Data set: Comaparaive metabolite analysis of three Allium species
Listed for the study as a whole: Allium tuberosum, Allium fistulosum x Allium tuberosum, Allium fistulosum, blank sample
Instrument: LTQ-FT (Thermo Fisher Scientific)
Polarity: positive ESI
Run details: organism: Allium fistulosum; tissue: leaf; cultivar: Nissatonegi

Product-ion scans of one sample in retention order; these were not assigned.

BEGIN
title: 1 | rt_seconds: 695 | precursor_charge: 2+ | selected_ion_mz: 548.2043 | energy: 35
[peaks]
[502.0095,1000]
[530.3656,799]
[477.0287,399]
[682.7441,382]
[445.4472,369]
[739.0791,349]
[181.9821,347]
[421.6402,327]
[414.0811,291]
[473.4499,282]
[503.7681,260]
[748.5258,258]
[459.3151,250]
[539.0269,240]
[583.2609,236]
[594.6133,230]
[809.4570,230]
[399.1390,227]
END

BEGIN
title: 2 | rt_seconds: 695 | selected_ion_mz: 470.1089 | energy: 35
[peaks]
[423.9743,1000]
[377.9881,182]
[276.0298,107]
[359.9572,46]
[322.0368,43]
[335.8421,37]
END

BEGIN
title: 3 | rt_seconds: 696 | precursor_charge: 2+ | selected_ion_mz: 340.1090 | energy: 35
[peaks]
[235.9088,1000]
[471.0031,651]
[424.8899,331]
[316.9150,312]
[212.8326,249]
[162.9583,232]
[208.9326,116]
[145.0645,101]
[295.8194,79]
[191.9795,40]
[294.0072,40]
[364.9190,36]
[378.9858,26]
[127.0706,21]
END

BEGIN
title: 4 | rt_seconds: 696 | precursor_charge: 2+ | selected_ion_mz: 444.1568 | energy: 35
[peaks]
[339.8123,1000]
[397.9389,83]
[471.1398,82]
[296.0761,52]
[425.9458,50]
[340.4622,40]
[402.2964,35]
[428.0118,32]
[429.0958,28]
[317.1815,25]
[380.2213,22]
[235.9179,20]
END

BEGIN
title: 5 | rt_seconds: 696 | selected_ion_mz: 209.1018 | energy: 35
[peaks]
[193.0175,1000]
[191.0407,644]
[192.1293,310]
[153.1053,54]
[195.1113,52]
[168.0351,48]
[163.1473,46]
[166.9656,34]
[199.8741,29]
[165.0854,27]
[151.1291,27]
END

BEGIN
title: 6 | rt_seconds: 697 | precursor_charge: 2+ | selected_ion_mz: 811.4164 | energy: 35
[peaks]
[736.3193,1000]
[737.0148,981]
[680.7017,583]
[679.7736,486]
[1164.5405,269]
[787.8188,228]
[666.0652,220]
[1165.5112,196]
[722.5840,193]
[788.5638,189]
[1065.5046,135]
[801.6923,111]
[793.1654,105]
[1221.5334,104]
[737.9476,85]
[1222.6011,82]
[994.3931,75]
[794.0209,73]
END

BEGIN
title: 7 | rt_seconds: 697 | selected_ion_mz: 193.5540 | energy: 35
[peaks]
[149.0235,1000]
[177.0178,814]
[175.0904,715]
[152.0431,700]
[178.0033,688]
[147.0376,485]
[176.0226,396]
[165.1681,240]
[113.9975,169]
[117.0450,168]
[179.0550,165]
[161.0382,105]
[149.9774,86]
[136.9456,75]
[170.1254,69]
[123.1441,68]
[112.9253,52]
[184.1564,46]
END

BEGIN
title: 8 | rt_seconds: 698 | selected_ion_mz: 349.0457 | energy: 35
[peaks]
[303.1815,1000]
[330.9726,649]
[231.9006,360]
[260.0369,252]
[304.0154,190]
[304.9684,153]
[232.9434,146]
[283.1578,144]
[215.0067,108]
[325.9222,90]
[137.1604,83]
[201.0281,82]
[247.0847,80]
[245.0857,77]
[308.0027,74]
[243.8566,67]
[334.1154,58]
[228.0786,56]
END

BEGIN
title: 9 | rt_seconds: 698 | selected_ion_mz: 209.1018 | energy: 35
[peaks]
[192.9976,1000]
[191.0441,672]
[192.1713,282]
[153.1389,69]
[181.1519,63]
[163.0515,51]
[195.0456,36]
[194.1117,27]
[168.0176,27]
[199.9411,26]
[149.0169,23]
[167.0702,21]
[165.1205,21]
[151.1229,20]
END

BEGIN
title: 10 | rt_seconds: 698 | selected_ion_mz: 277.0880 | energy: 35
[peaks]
[235.2335,1000]
[230.9793,679]
[189.0985,480]
[258.8764,312]
[217.1182,304]
[213.1676,243]
[204.9714,234]
[129.0404,230]
[235.9802,220]
[187.0839,219]
[233.0742,200]
[155.0881,167]
[148.0894,153]
[198.9908,146]
[211.1310,131]
[206.9855,112]
[249.0138,107]
[221.1570,106]
END

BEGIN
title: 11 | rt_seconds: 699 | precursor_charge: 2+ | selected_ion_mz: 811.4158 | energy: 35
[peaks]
[736.3776,1000]
[737.0445,979]
[680.0687,930]
[1164.5300,285]
[788.5530,259]
[666.0963,241]
[722.5021,196]
[681.0043,191]
[1165.5583,186]
[787.8323,176]
[1065.5226,154]
[1221.5588,115]
[793.1369,112]
[801.8285,111]
[794.0106,91]
[1222.6841,80]
[1066.4607,78]
[723.4047,70]
END

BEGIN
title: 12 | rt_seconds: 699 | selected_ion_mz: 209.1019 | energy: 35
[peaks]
[193.0290,1000]
[191.0686,623]
[192.1063,267]
[180.9310,81]
[162.9679,56]
[195.0939,41]
[153.1821,41]
[165.0623,28]
[150.0586,28]
[149.0753,27]
[200.1276,26]
[168.1028,26]
[207.2078,21]
END

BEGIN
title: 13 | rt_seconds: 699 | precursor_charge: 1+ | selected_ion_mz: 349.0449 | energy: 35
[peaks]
[303.0826,1000]
[331.0643,393]
[232.0728,391]
[302.2596,200]
[259.9771,184]
[307.8779,177]
[232.9788,176]
[136.1427,116]
[303.9551,104]
[304.8332,89]
[313.0260,83]
[259.0587,83]
[243.1339,48]
[243.9505,47]
[305.9288,45]
[245.9018,40]
[163.0811,36]
[137.1059,34]
END

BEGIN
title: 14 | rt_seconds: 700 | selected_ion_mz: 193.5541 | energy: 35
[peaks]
[149.0396,1000]
[176.9666,828]
[177.9517,620]
[151.9747,536]
[175.0778,521]
[146.9897,345]
[175.9566,304]
[165.1238,196]
[114.1346,128]
[178.9502,110]
[117.0993,76]
[153.0512,70]
[151.0635,68]
[150.0144,52]
[123.0035,29]
[137.1517,27]
[166.0670,26]
[157.1959,23]
END

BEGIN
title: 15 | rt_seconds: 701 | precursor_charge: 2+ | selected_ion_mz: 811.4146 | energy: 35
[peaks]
[736.6025,1000]
[680.5109,315]
[679.8250,238]
[1164.5297,184]
[737.4096,166]
[788.6437,151]
[666.0434,143]
[722.6367,130]
[787.8824,114]
[1165.5315,100]
[793.0942,71]
[1065.4794,65]
[1221.5677,60]
[794.0632,58]
[801.5675,57]
[1222.5972,52]
[727.6968,44]
[738.0756,41]
END

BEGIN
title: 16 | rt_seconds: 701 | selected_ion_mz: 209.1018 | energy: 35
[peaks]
[193.0247,1000]
[191.0566,539]
[192.0737,207]
[181.0954,42]
[163.1272,40]
[150.1003,37]
[195.1179,35]
[168.0579,34]
[153.0303,34]
[180.1601,23]
[186.0777,23]
[167.0596,22]
END

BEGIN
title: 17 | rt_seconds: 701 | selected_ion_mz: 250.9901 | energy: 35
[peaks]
[234.8550,1000]
[232.8805,452]
[174.1521,145]
[209.1947,84]
[223.0931,82]
[209.9345,68]
[205.1195,61]
[173.0243,60]
[180.1625,56]
[136.1511,53]
[207.1013,50]
[231.9994,46]
[227.2869,36]
[117.1464,23]
[114.9816,21]
[166.0386,21]
[116.0950,21]
END

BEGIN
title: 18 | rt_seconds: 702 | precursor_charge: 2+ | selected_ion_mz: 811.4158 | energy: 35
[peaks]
[737.0262,1000]
[736.3118,848]
[680.5227,442]
[679.7823,335]
[666.0762,263]
[788.5944,258]
[1164.4974,241]
[722.5952,179]
[1165.5143,165]
[1065.5751,113]
[787.8281,112]
[793.2331,91]
[801.9649,76]
[1066.5999,75]
[728.1337,74]
[1221.5291,74]
[1222.6426,70]
[681.3533,65]
END

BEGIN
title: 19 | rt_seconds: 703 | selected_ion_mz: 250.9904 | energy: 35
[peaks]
[235.0282,1000]
[233.0252,420]
[174.0838,97]
[204.9376,94]
[223.0497,91]
[210.0461,83]
[209.0930,82]
[232.0967,73]
[180.1550,60]
[243.1978,51]
[207.0055,46]
[173.0611,33]
[235.9454,30]
[208.1791,26]
[166.0901,25]
[240.9223,24]
[86.0216,23]
[222.1831,21]
END

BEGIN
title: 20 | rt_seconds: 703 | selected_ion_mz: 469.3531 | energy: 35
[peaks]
[422.9991,1000]
[334.9693,903]
[451.0598,751]
[321.0485,300]
[372.3918,267]
[423.9655,239]
[374.1667,235]
[368.1126,233]
[424.9805,179]
[376.9531,178]
[439.2284,138]
[453.0182,133]
[380.9007,121]
[353.2118,117]
[333.1754,115]
[277.0598,115]
[314.2130,113]
[370.9684,112]
END

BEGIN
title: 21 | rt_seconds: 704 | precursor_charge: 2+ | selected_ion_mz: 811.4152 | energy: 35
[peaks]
[736.5835,1000]
[680.5772,320]
[679.8056,268]
[737.4963,236]
[788.1117,204]
[1164.4988,159]
[722.6069,135]
[666.0775,123]
[1165.5342,97]
[1221.5939,90]
[1065.4642,77]
[793.1548,77]
[727.9232,66]
[801.6595,64]
[793.8447,54]
[1222.6553,53]
[1066.5262,49]
[789.0292,46]
END

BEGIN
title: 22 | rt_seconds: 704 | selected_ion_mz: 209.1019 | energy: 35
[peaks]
[193.1343,1000]
[191.0576,545]
[192.0499,180]
[163.1286,49]
[150.0940,42]
[195.0797,38]
[151.0664,26]
[165.0465,23]
END

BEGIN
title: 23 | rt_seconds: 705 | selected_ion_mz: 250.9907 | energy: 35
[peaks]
[234.9117,1000]
[232.9053,460]
[205.0058,113]
[136.1429,86]
[223.0275,85]
[208.8359,83]
[209.9235,74]
[174.0410,70]
[242.9504,66]
[180.1777,53]
[241.9337,44]
[207.0366,41]
[166.1193,31]
[172.8996,30]
[235.9337,24]
[115.0432,22]
[117.0867,22]
[227.9538,21]
END

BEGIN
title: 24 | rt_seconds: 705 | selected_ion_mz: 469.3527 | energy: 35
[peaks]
[335.0812,1000]
[423.0961,776]
[450.9198,689]
[377.1373,357]
[452.0966,251]
[455.0234,218]
[453.9416,217]
[453.0483,192]
[329.9098,154]
[428.0381,127]
[353.0837,118]
[432.9922,113]
[338.1014,107]
[422.4742,98]
[402.3163,89]
[361.0433,84]
[323.0756,80]
[445.6709,79]
END

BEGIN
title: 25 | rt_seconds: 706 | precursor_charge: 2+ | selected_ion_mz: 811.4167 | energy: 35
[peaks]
[736.3865,1000]
[737.0696,814]
[680.0444,715]
[1164.5345,257]
[788.5540,193]
[666.0184,189]
[722.6913,184]
[1165.5103,171]
[681.0115,141]
[787.8354,140]
[801.6804,130]
[793.1898,123]
[1221.4940,104]
[1065.4707,96]
[1222.5582,67]
[727.6581,66]
[994.4807,64]
[1066.5178,60]
END

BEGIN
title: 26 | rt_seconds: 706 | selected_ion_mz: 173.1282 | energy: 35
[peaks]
[131.9504,1000]
[154.9752,370]
[127.1295,204]
[145.0906,168]
[99.0990,147]
[117.1588,110]
[142.9701,91]
[130.1555,76]
[163.9464,64]
[156.1401,57]
[150.1079,53]
[129.1088,36]
[95.0674,29]
[141.1812,28]
[113.1238,23]
END

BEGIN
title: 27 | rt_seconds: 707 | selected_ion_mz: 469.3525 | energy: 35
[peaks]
[450.9059,1000]
[424.0315,509]
[376.9279,451]
[423.1683,427]
[335.0389,344]
[452.9753,317]
[422.5154,277]
[427.7828,273]
[440.8479,208]
[370.6996,199]
[354.2494,188]
[390.4676,186]
[424.9511,181]
[277.1379,177]
[396.1140,174]
[332.9982,156]
[441.7479,149]
[384.0230,143]
END

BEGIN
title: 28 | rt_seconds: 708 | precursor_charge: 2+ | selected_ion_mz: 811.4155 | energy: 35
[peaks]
[736.3770,1000]
[737.0842,909]
[679.8526,493]
[680.5562,407]
[788.0911,269]
[1164.5227,244]
[722.6589,186]
[793.6105,160]
[1165.5801,156]
[1065.5081,139]
[666.5648,115]
[801.7608,114]
[1221.6548,112]
[665.7841,99]
[788.9339,73]
[1222.6777,70]
[994.4568,64]
[1066.5642,63]
END

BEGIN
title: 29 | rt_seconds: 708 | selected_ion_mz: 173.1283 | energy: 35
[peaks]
[132.1039,1000]
[155.0513,320]
[127.0400,203]
[99.0781,158]
[143.1078,103]
[145.1384,97]
[156.1281,82]
[117.0063,71]
[163.8862,63]
[115.0155,36]
[150.0477,35]
[141.0906,30]
[129.0748,23]
[95.0699,22]
[112.9429,22]
END

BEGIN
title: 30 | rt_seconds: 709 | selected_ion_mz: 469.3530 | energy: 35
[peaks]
[453.1653,1000]
[340.1448,832]
[451.3490,704]
[428.0257,692]
[423.0421,604]
[423.9513,566]
[452.2143,506]
[332.7242,364]
[321.0182,333]
[363.2274,297]
[445.1902,252]
[448.9637,239]
[424.9673,229]
[334.9517,221]
[351.8614,209]
[442.0803,207]
[354.0527,198]
[389.1418,193]
END

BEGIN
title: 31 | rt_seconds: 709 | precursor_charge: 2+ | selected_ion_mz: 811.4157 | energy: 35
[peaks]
[736.5613,1000]
[680.0895,488]
[788.1068,174]
[1164.5635,158]
[737.4739,149]
[722.6473,115]
[665.7896,90]
[1165.5974,86]
[681.0539,82]
[801.6813,71]
[1065.4606,65]
[793.2813,64]
[666.5870,62]
[1221.4742,52]
[1066.4778,45]
[1222.5062,43]
[994.5207,41]
[788.9651,39]
END

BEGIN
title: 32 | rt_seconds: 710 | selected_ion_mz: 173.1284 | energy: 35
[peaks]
[132.0921,1000]
[155.0534,425]
[161.0965,207]
[99.0174,166]
[145.1114,151]
[127.0688,141]
[117.0969,117]
[142.9945,87]
[59.0241,70]
[129.1282,64]
[156.1268,55]
[141.0578,51]
[149.9339,48]
[114.9576,35]
END

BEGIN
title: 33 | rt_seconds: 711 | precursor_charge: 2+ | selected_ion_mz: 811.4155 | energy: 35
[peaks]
[736.5778,1000]
[680.5670,269]
[679.8128,251]
[1164.5747,199]
[722.6583,147]
[737.3932,138]
[787.8465,130]
[666.1247,125]
[1165.5718,112]
[788.4596,99]
[793.2648,95]
[1065.4871,74]
[801.7324,70]
[1221.5421,57]
[1066.5220,57]
[793.9839,52]
[738.0265,52]
[1166.5785,47]
END

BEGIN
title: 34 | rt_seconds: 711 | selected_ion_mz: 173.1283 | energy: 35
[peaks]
[132.0753,1000]
[155.0489,259]
[161.1098,154]
[127.0830,153]
[99.1034,89]
[144.9919,87]
[142.9455,87]
[156.1670,59]
[150.0179,57]
[164.1910,50]
[128.8895,33]
[141.0276,32]
[115.0402,23]
END

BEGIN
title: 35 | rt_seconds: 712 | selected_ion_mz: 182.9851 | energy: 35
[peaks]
[142.0147,1000]
[164.9985,153]
[166.0761,68]
[136.1137,40]
END

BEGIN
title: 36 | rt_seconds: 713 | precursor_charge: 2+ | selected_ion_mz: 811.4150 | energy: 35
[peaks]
[736.5899,1000]
[680.1083,466]
[1164.5231,155]
[737.5407,147]
[722.6245,134]
[787.8470,110]
[788.5892,107]
[1165.5083,98]
[793.2416,87]
[1065.4247,76]
[665.8431,75]
[681.0488,69]
[666.5820,66]
[1221.6331,65]
[1222.5750,46]
[1066.4487,39]
[802.0451,38]
[723.5019,35]
END

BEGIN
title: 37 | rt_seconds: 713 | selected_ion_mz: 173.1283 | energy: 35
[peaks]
[132.1200,1000]
[155.0991,293]
[127.0607,173]
[99.1340,140]
[142.9775,108]
[150.0256,82]
[156.1612,65]
[164.0901,63]
[117.1244,51]
[115.0904,45]
[141.0638,37]
[129.1188,29]
[113.1175,23]
[137.1552,21]
END

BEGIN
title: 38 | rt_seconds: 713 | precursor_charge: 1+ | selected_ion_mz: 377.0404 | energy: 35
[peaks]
[309.0469,1000]
[308.0103,292]
END

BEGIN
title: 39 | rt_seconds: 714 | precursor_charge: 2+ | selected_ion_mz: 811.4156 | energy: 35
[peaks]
[737.0590,1000]
[736.2881,846]
[680.0480,831]
[788.1577,311]
[1164.5457,275]
[722.5782,198]
[1165.5631,164]
[793.6321,156]
[666.5557,152]
[801.7774,151]
[681.0251,148]
[1065.3916,123]
[1221.5471,121]
[665.7506,104]
[789.1895,98]
[727.6697,94]
[1066.5410,89]
[738.0499,79]
END

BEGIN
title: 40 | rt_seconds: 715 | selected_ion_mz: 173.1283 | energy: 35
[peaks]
[131.9471,1000]
[155.0609,292]
[160.9011,155]
[127.0271,147]
[131.1521,141]
[99.1148,114]
[145.1076,113]
[143.0700,110]
[117.0962,110]
[156.0708,72]
[149.9127,51]
[163.9097,46]
[128.9823,33]
[115.1126,29]
[109.1168,20]
END

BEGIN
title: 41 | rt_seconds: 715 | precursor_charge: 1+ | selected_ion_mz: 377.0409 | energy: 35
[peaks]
[308.9891,1000]
[307.9999,330]
END

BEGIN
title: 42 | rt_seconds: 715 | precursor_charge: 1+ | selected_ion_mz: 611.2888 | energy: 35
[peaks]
[398.2672,1000]
[449.1954,974]
[448.1732,443]
[397.2452,430]
[578.2106,334]
[450.2308,188]
[399.2595,160]
[437.1566,137]
[195.1081,130]
[366.2377,98]
[369.2473,97]
[579.2564,75]
[196.1726,74]
[368.2215,74]
[436.1734,72]
[236.1800,65]
[365.2593,60]
[593.2950,50]
END

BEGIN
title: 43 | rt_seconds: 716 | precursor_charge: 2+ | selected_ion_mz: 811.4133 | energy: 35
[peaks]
[736.5808,1000]
[680.0969,547]
[737.4896,193]
[1164.5026,166]
[666.0567,126]
[722.6636,123]
[788.5906,104]
[1165.5060,96]
[787.8450,88]
[793.2103,79]
[681.0508,77]
[1221.5522,73]
[1065.5398,71]
[802.0724,51]
[794.0447,51]
[1222.6050,44]
[728.1302,40]
[1066.5842,39]
END

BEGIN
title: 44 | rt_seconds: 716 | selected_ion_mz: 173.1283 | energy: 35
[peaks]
[131.9949,1000]
[155.0993,323]
[127.0132,165]
[145.0593,137]
[99.0789,96]
[142.9245,83]
[156.0579,66]
[117.1548,63]
[160.9121,40]
[129.0754,38]
[153.1827,33]
[149.9031,33]
[163.8197,25]
END

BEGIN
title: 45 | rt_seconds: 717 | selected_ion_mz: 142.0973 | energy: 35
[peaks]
[98.0120,1000]
[132.9815,108]
[114.0158,88]
END

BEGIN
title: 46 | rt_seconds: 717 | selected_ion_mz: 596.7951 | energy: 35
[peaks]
[574.6107,1000]
[580.0331,763]
[578.1936,639]
[296.9824,604]
[550.0333,588]
[464.1432,533]
[550.9203,513]
[579.2581,498]
[403.1042,428]
[446.2819,424]
[493.2968,424]
[223.2365,413]
[500.6612,371]
[434.2859,363]
[421.0439,357]
[349.8526,353]
[435.4026,352]
[508.9756,348]
END

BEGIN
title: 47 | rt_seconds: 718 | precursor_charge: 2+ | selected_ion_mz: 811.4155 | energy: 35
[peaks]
[736.3889,1000]
[737.0297,947]
[679.8464,564]
[680.5639,557]
[1164.4976,274]
[666.0984,258]
[788.5716,243]
[1165.5244,203]
[722.6226,195]
[801.7266,172]
[787.8243,142]
[1065.4896,114]
[1221.6187,109]
[793.0412,96]
[1222.5803,74]
[723.5733,69]
[737.9401,69]
[1066.5659,62]
END

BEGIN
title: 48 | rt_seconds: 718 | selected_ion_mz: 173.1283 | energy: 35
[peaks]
[131.9908,1000]
[155.0100,420]
[145.1755,161]
[127.1160,160]
[143.0532,133]
[98.9575,116]
[117.1032,81]
[153.0874,78]
[156.0623,78]
[149.9566,62]
[115.0213,52]
[130.0040,42]
[129.1297,36]
[141.0820,29]
[128.1165,20]
END

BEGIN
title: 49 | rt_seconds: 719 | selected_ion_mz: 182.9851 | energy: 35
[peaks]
[142.0858,1000]
[165.0299,106]
[166.0249,50]
[136.1305,29]
END

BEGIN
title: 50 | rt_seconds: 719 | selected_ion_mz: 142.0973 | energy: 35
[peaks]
[97.9652,1000]
[132.9887,91]
[113.9766,85]
END

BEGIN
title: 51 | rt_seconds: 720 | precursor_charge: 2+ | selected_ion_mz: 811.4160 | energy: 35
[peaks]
[737.0992,1000]
[736.2836,744]
[680.4216,494]
[679.7602,359]
[1164.5548,256]
[788.5194,174]
[666.0750,160]
[722.6659,159]
[1165.5837,156]
[787.8193,116]
[1065.5371,102]
[793.1687,101]
[801.7904,99]
[1221.5471,86]
[793.8829,69]
[728.0252,65]
[723.7396,65]
[1066.4746,64]
END

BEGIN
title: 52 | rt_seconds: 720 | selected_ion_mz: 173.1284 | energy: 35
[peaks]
[131.9621,1000]
[154.9595,345]
[143.1324,170]
[145.1376,161]
[126.9873,140]
[99.0782,112]
[130.1561,64]
[117.1250,61]
[156.1405,51]
[150.0721,43]
[163.9342,38]
[128.9890,28]
[115.1377,27]
[113.0855,25]
[125.0718,20]
END

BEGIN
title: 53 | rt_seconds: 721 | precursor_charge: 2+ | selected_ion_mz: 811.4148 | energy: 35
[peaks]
[736.5654,1000]
[680.0632,464]
[737.5131,187]
[1164.5022,178]
[788.1458,171]
[722.6077,115]
[1165.5475,107]
[665.8358,103]
[666.5508,83]
[1065.5081,73]
[1221.5433,73]
[801.7158,71]
[680.9021,63]
[793.5107,58]
[789.1311,52]
[728.2183,51]
[1222.6477,46]
[681.5208,42]
END

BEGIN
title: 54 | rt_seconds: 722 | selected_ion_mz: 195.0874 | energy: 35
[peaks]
[138.0735,1000]
[177.0160,49]
[153.9715,21]
END

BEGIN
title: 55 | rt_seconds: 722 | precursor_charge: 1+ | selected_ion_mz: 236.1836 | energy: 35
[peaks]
[166.1684,1000]
[86.1059,656]
[151.1591,84]
[218.0465,52]
[221.2010,31]
END

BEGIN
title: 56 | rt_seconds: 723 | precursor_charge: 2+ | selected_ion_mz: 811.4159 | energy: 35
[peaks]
[736.5530,1000]
[680.0757,443]
[737.5999,244]
[666.0952,149]
[1164.5078,148]
[788.1172,146]
[722.6353,133]
[1165.5474,126]
[680.9639,123]
[793.1880,61]
[1066.5387,53]
[789.0794,51]
[1222.5232,48]
[1065.4285,47]
[1221.6226,45]
[308.1862,40]
[802.1224,38]
[994.4746,36]
END

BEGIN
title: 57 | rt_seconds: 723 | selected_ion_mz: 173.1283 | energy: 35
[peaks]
[131.9791,1000]
[155.0603,312]
[161.0742,269]
[127.0397,202]
[98.9139,146]
[145.0991,129]
[142.9613,103]
[129.0437,93]
[163.9072,83]
[117.0880,76]
[153.1499,53]
[130.1753,51]
[156.0803,49]
[115.0683,33]
[140.9866,29]
[100.0838,26]
END

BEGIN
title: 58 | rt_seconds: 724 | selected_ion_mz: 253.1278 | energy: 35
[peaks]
[236.8839,1000]
[234.9794,626]
[208.0490,557]
[91.0875,420]
[207.1859,364]
[197.0949,219]
[151.0928,210]
[211.9582,185]
[211.0488,177]
[208.9713,163]
[244.2346,158]
[225.1564,135]
[217.0779,111]
[179.2157,74]
[129.0968,70]
[195.1568,66]
[193.2211,62]
[163.1553,54]
END

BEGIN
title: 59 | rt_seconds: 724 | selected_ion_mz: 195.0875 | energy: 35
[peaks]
[138.0740,1000]
[177.1172,54]
[154.0802,22]
END

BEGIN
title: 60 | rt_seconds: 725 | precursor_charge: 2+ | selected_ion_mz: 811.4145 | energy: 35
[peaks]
[737.0103,1000]
[736.3235,934]
[680.4062,424]
[679.8026,398]
[788.1329,303]
[1164.5679,248]
[1165.5609,168]
[722.5871,166]
[681.0612,149]
[666.5541,117]
[1221.5701,108]
[665.7964,105]
[1065.4943,100]
[789.0549,85]
[801.6877,82]
[793.1423,78]
[1222.5173,67]
[1166.6025,64]
END

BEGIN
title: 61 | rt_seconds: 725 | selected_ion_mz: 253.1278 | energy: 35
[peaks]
[235.1752,1000]
[208.1123,803]
[207.0411,772]
[237.0656,661]
[197.0578,599]
[91.1211,580]
[225.0306,394]
[162.9508,287]
[212.0804,272]
[151.0655,271]
[211.1275,213]
[217.1952,186]
[209.0270,168]
[237.9307,134]
[170.9886,91]
[169.1442,86]
[246.2874,85]
[136.1186,81]
END

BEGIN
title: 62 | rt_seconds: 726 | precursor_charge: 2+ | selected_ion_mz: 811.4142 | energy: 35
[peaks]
[736.5765,1000]
[680.5777,313]
[679.7682,271]
[788.0791,183]
[1164.5426,170]
[737.5504,169]
[722.5976,134]
[666.0185,110]
[1165.5480,98]
[1065.4563,75]
[801.7508,75]
[793.0872,73]
[1221.5646,63]
[793.9580,50]
[1066.5320,37]
[994.4011,36]
[788.9655,36]
[727.6762,35]
END

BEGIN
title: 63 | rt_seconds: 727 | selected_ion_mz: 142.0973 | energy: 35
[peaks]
[97.9546,1000]
[132.9873,118]
[114.0676,79]
END

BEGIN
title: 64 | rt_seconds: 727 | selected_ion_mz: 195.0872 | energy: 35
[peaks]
[138.1047,1000]
[177.1376,43]
END

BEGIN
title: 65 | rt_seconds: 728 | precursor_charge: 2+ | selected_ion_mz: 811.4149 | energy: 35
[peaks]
[736.5966,1000]
[680.1336,577]
[737.4698,234]
[1164.5354,192]
[788.5224,130]
[666.0223,124]
[722.6148,109]
[681.0897,98]
[793.1691,88]
[801.7648,86]
[1165.5345,81]
[787.7845,80]
[1221.4419,66]
[1065.4700,64]
[793.9708,51]
[1066.5149,50]
[728.2217,49]
[994.6243,45]
END

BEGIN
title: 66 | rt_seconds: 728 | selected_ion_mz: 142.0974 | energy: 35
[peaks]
[98.0538,1000]
[132.9301,95]
[114.0126,76]
END

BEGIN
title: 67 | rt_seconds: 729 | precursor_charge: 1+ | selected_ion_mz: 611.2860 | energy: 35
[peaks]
[449.2384,1000]
[398.2411,917]
[397.2542,475]
[448.2295,389]
[578.2620,306]
[450.3144,197]
[399.2326,197]
[195.0685,147]
[437.2601,122]
[366.1668,102]
[369.1940,99]
[436.2724,87]
[579.3749,75]
[236.1593,70]
[196.2294,58]
[368.2189,55]
[593.2523,54]
[365.2254,49]
END

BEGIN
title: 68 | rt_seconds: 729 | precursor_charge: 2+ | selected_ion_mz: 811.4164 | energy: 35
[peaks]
[737.0429,1000]
[736.3095,962]
[680.5338,482]
[679.8016,446]
[788.0914,269]
[1164.5273,252]
[1165.5701,174]
[666.0062,169]
[793.2861,128]
[1065.5142,124]
[723.2314,124]
[722.3978,106]
[801.7031,96]
[1221.4982,82]
[727.7247,82]
[1222.5945,80]
[1066.5085,78]
[789.0378,77]
END

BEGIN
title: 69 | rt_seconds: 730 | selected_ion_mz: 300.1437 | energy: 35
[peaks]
[138.1107,1000]
[120.1063,151]
[282.0463,32]
END

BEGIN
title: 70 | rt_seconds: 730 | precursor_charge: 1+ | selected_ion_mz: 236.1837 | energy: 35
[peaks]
[166.0940,1000]
[151.1106,84]
[221.1871,36]
END

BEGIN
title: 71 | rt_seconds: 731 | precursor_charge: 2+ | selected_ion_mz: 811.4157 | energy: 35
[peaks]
[736.5823,1000]
[680.5523,266]
[679.8564,265]
[1164.5686,160]
[788.6977,155]
[737.3743,142]
[666.0284,137]
[722.6638,106]
[787.8611,101]
[1165.5383,97]
[1065.4680,73]
[793.1386,70]
[1221.6329,62]
[801.7186,56]
[794.1352,45]
[994.4892,44]
[1166.4841,40]
[727.7625,40]
END

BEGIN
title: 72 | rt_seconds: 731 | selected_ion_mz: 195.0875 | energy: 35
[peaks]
[138.0580,1000]
[177.1333,55]
[154.0634,27]
END

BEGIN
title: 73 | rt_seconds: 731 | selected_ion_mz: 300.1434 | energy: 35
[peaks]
[138.1402,1000]
[120.1068,155]
[281.9911,34]
END

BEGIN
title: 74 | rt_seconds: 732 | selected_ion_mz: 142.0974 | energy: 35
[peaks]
[97.9646,1000]
[132.9133,86]
[113.9669,76]
END
